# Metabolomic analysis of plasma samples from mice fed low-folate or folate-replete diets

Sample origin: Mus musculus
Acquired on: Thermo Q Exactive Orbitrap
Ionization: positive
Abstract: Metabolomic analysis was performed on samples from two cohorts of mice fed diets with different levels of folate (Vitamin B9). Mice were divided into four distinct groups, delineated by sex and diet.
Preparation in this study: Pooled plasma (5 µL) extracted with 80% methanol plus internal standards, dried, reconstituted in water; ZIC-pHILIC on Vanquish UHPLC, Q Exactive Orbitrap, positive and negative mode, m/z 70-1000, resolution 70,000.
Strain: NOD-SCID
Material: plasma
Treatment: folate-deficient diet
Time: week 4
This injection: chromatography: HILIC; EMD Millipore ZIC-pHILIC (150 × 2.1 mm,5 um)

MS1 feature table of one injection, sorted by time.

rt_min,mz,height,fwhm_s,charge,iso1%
8.17,234.918,1.3e5,12,-,-
8.17,190.108,1.3e5,8,-,-
8.19,112.087,5.0e5,57,-,-
8.19,134.081,3.2e5,20,-,-
8.19,344.134,3.1e5,11,-,-
8.19,84.081,2.0e5,13,-,-
8.19,926.908,1.9e5,11,-,-
8.19,126.074,9.8e4,8,-,-
8.21,148.097,7.9e5,14,-,-
8.21,197.090,6.1e5,12,-,-
8.21,112.076,4.4e5,13,-,-
8.21,803.173,2.1e5,12,-,-
8.21,206.045,2.1e5,24,-,-
8.21,365.174,1.5e5,10,-,-
8.21,205.086,1.5e5,38,-,-
8.21,171.138,1.1e5,6,-,-
8.23,803.350,4.9e5,8,-,-
8.23,803.527,2.7e5,8,-,-
8.23,803.289,2.6e5,35,-,-
8.23,871.422,2.2e5,13,-,-
8.23,551.800,1.9e5,19,-,-
8.23,326.844,1.8e5,46,-,-
8.25,173.092,9.5e5,14,-,-
8.25,616.176,2.3e5,47,-,-
8.25,972.481,2.1e5,8,-,-
8.25,147.022,1.4e5,10,-,-
8.25,210.899,1.3e5,18,-,-
8.25,204.009,1.1e5,5,-,-
8.25,192.888,1.1e5,17,-,-
8.25,129.066,1.1e5,10,-,-
8.25,143.082,9.3e4,10,-,-
8.27,172.067,3.9e5,12,-,-
8.27,853.556,2.2e5,7,-,-
8.27,803.467,1.7e5,11,-,-
8.27,661.360,1.4e5,6,-,-
8.27,154.044,1.2e5,22,-,-
8.29,237.911,3.8e5,54,-,-
8.29,875.930,1.9e5,12,-,-
8.29,828.549,1.8e5,12,-,-
8.29,775.476,1.7e5,5,-,-
8.29,210.017,1.5e5,6,-,-
8.29,854.698,1.5e5,6,-,-
8.29,74.024,1.4e5,8,-,-
8.31,834.716,2.9e5,7,-,-
8.33,246.181,6.7e5,14,-,-
8.33,803.407,4.0e5,19,-,-
8.33,853.433,2.5e5,11,-,-
8.33,261.144,1.9e5,25,-,-
8.33,343.161,1.9e5,11,-,-
8.35,834.818,2.3e5,13,-,-
8.35,661.502,1.7e5,27,-,-
8.35,242.114,1.2e5,16,-,-
8.37,213.000,3.4e5,8,-,-
8.37,269.111,3.2e5,11,-,-
8.37,378.139,1.5e5,11,-,-
8.37,84.044,1.0e5,8,-,-
8.37,120.081,9.4e4,13,-,-
8.39,520.275,7.1e5,18,2,55
8.39,889.730,2.5e5,13,-,-
8.39,873.929,2.3e5,14,-,-
8.39,357.093,2.0e5,15,-,-
8.39,805.554,1.9e5,12,-,-
8.39,989.367,1.7e5,18,-,-
8.39,125.107,1.1e5,32,-,-
8.39,87.175,9.3e4,9,-,-
8.41,348.176,7.2e5,15,1,16
8.41,184.064,5.5e5,13,-,-
8.41,889.830,5.1e5,5,2,78
8.41,988.479,4.1e5,9,3,153
8.41,317.174,3.9e5,18,-,-
8.41,889.929,3.6e5,23,-,-
8.41,853.620,2.9e5,14,-,-
8.41,641.068,2.5e5,13,-,-
8.41,169.036,2.1e5,11,-,-
8.41,748.078,2.1e5,13,-,-
8.41,911.185,1.7e5,12,-,-
8.41,173.154,1.5e5,25,-,-
8.41,163.133,1.5e5,22,-,-
8.41,192.131,1.3e5,20,-,-
8.41,261.121,9.9e4,12,-,-
8.42,334.140,5.8e5,11,-,-
8.42,988.588,4.2e5,26,3,138
8.42,890.130,2.9e5,19,-,-
8.42,641.497,2.8e5,18,-,-
8.42,763.994,2.7e5,15,-,-
8.42,803.585,2.6e5,9,-,-
8.42,276.144,2.5e5,9,-,-
8.42,758.941,2.2e5,16,-,-
8.42,758.774,2.1e5,9,-,-
8.42,758.831,1.9e5,7,-,-
8.42,281.030,1.8e5,7,-,-
8.42,828.082,1.3e5,6,-,-
8.42,771.583,1.2e5,14,-,-
8.42,559.264,1.1e5,6,-,-
8.44,106.089,3.4e5,13,-,-
8.44,106.090,2.8e5,9,-,-
8.44,168.077,2.7e5,11,-,-
8.44,203.103,2.7e5,15,-,-
8.44,853.682,2.4e5,21,-,-
8.44,107.083,1.7e5,14,-,-
8.44,368.143,1.5e5,5,-,-
8.44,181.009,1.5e5,5,-,-
8.44,140.118,1.1e5,21,-,-
8.46,271.092,6.1e5,11,-,-
8.46,247.058,5.7e5,9,-,-
8.46,910.396,2.5e5,16,-,-
8.46,269.040,2.0e5,8,-,-
8.46,370.158,1.7e5,14,-,-
8.46,235.092,1.5e5,6,-,-
8.46,274.111,1.3e5,6,-,-
8.46,260.124,1.3e5,7,-,-
8.48,203.015,5.7e5,13,-,-
8.50,988.700,6.0e5,13,-,-
8.50,139.050,5.2e5,13,-,-
8.50,90.055,4.8e5,9,-,-
8.50,127.050,3.8e5,12,-,-
8.50,181.033,3.6e5,14,-,-
8.50,890.030,3.5e5,15,-,-
8.50,383.204,3.0e5,13,-,-
8.50,188.103,2.6e5,13,-,-
8.50,230.102,2.6e5,18,-,-
8.50,346.161,2.3e5,12,-,-
8.50,245.113,1.6e5,8,-,-
8.50,298.092,1.6e5,7,-,-
8.50,430.380,1.2e5,11,-,-
8.50,193.095,1.2e5,9,-,-
8.52,853.307,3.4e5,11,-,-
8.52,853.557,3.2e5,5,-,-
8.52,836.545,1.9e5,23,1,59
8.52,910.328,1.8e5,11,-,-
8.52,810.290,1.7e5,15,-,-
8.52,142.086,1.7e5,45,-,-
8.52,178.123,1.3e5,42,-,-
8.52,205.118,1.2e5,14,-,-
8.52,838.558,1.2e5,13,-,-
8.54,134.081,6.2e5,12,-,-
8.54,132.066,5.0e5,13,-,-
8.54,262.129,3.5e5,9,-,-
8.54,803.467,2.5e5,11,-,-
8.54,176.128,2.4e5,11,-,-
8.54,233.063,1.8e5,15,-,-
8.54,87.511,1.8e5,14,-,-
8.54,275.124,1.6e5,8,-,-
8.54,875.330,1.6e5,8,-,-
8.54,190.107,1.5e5,9,-,-
8.54,90.066,1.3e5,16,-,-
8.54,205.057,1.0e5,6,-,-
8.56,219.027,3.7e5,15,-,-
8.56,803.231,2.7e5,32,-,-
8.56,989.146,2.7e5,21,-,-
8.56,866.295,2.2e5,7,-,-
8.56,665.079,1.9e5,14,-,-
8.56,126.091,1.4e5,22,-,-
8.56,292.036,1.4e5,8,-,-
8.56,129.066,1.3e5,19,-,-
8.56,520.340,1.2e5,20,-,-
8.58,853.371,2.5e5,42,-,-
8.58,222.085,2.4e5,6,-,-
8.58,497.343,1.2e5,21,-,-
8.58,109.076,1.1e5,8,-,-
8.58,860.619,9.9e4,8,-,-
8.58,126.074,8.4e4,7,-,-
8.60,154.098,4.0e5,11,-,-
8.60,212.109,3.5e5,23,-,-
8.60,385.003,3.0e5,19,-,-
8.60,84.508,2.3e5,26,-,-
8.60,136.087,2.3e5,7,-,-
8.60,182.093,2.1e5,9,-,-
8.60,84.396,2.1e5,30,-,-
8.60,87.511,1.9e5,8,-,-
8.60,853.434,1.6e5,11,-,-
8.60,872.706,1.4e5,5,-,-
8.60,124.897,1.2e5,12,-,-
8.60,217.107,1.1e5,11,-,-
8.62,247.140,4.7e5,12,-,-
8.62,295.129,4.3e5,9,-,-
8.62,844.312,3.4e5,12,1,39
8.62,313.983,3.1e5,9,-,-
8.62,148.043,2.1e5,13,-,-
8.62,159.051,2.0e5,6,-,-
8.62,169.036,1.9e5,11,-,-
8.62,290.269,1.6e5,41,-,-
8.62,126.895,1.5e5,5,-,-
8.62,918.330,1.4e5,7,-,-
8.62,201.100,1.4e5,6,-,-
8.64,248.113,4.1e5,9,-,-
8.64,177.069,1.6e5,8,-,-
8.64,865.579,1.2e5,11,-,-
8.64,198.113,9.1e4,6,-,-
8.66,322.107,3.0e5,9,-,-
8.66,379.051,2.9e5,8,-,-
8.66,80.948,2.2e5,16,-,-
8.66,748.077,2.1e5,15,-,-
8.66,320.081,1.0e5,7,-,-
8.68,398.058,2.1e5,8,-,-
8.68,458.026,1.5e5,8,-,-
8.68,119.090,1.1e5,6,-,-
8.70,490.120,6.2e5,13,-,-
8.70,870.419,1.9e5,15,-,-
8.70,249.023,1.2e5,7,-,-
